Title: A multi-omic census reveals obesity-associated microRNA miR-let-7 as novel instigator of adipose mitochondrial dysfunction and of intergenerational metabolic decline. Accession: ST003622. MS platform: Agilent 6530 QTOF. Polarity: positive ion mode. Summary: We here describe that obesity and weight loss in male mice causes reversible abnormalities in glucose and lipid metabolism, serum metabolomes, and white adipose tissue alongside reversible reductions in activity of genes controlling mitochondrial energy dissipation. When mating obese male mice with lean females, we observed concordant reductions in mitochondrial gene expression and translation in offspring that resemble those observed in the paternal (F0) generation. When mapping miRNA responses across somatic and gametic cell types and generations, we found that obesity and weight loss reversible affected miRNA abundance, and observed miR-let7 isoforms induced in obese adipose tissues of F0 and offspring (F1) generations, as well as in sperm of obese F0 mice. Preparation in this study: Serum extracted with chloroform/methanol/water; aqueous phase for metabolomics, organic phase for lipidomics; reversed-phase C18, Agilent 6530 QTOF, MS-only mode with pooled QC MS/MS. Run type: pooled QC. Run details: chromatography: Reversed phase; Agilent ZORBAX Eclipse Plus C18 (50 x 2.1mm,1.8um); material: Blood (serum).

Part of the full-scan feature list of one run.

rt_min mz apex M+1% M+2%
4.92 701.235 8.6e3 40 8
5.01 439.112 6.0e3 - -
5.02 395.148 4.0e5 17 3
5.02 417.130 2.8e5 17 3
5.02 833.250 2.5e4 40 10
5.02 789.286 2.2e4 34 10
5.02 433.103 1.9e4 19 10
5.02 790.285 8.2e3 27 -
5.02 811.267 4.9e3 44 22
5.02 849.225 4.6e3 - -
5.03 845.388 8.5e3 54 21
5.08 483.138 7.5e3 28 -
5.09 439.174 4.7e5 20 4
5.09 461.156 2.8e5 19 4
5.09 477.128 2.5e4 20 13
5.09 921.302 1.8e4 41 15
5.09 308.149 7.7e3 - -
5.15 483.201 3.3e5 21 4
5.15 505.182 2.1e5 21 4
5.15 521.154 2.0e4 25 11
5.16 1009.359 5.9e3 46 18
5.20 527.227 3.7e5 23 5
5.20 549.209 1.9e5 23 5
5.20 544.252 4.0e4 23 6
5.20 565.181 2.1e4 24 12
5.24 571.252 2.0e5 26 7
5.24 593.234 1.3e5 27 7
5.24 588.278 9.1e4 25 7
5.24 609.206 1.5e4 26 15
5.24 616.218 8.2e3 - -
5.28 615.278 8.4e4 29 6
5.28 632.305 8.3e4 29 7
5.28 637.260 7.8e4 27 7
5.28 659.242 1.9e4 26 9
5.28 653.234 9.7e3 29 -
5.28 207.159 2.8e4 10 -
5.28 229.142 1.1e4 11 -
5.28 224.186 1.0e4 - -
5.31 676.331 5.5e4 33 9
5.31 681.287 4.6e4 30 8
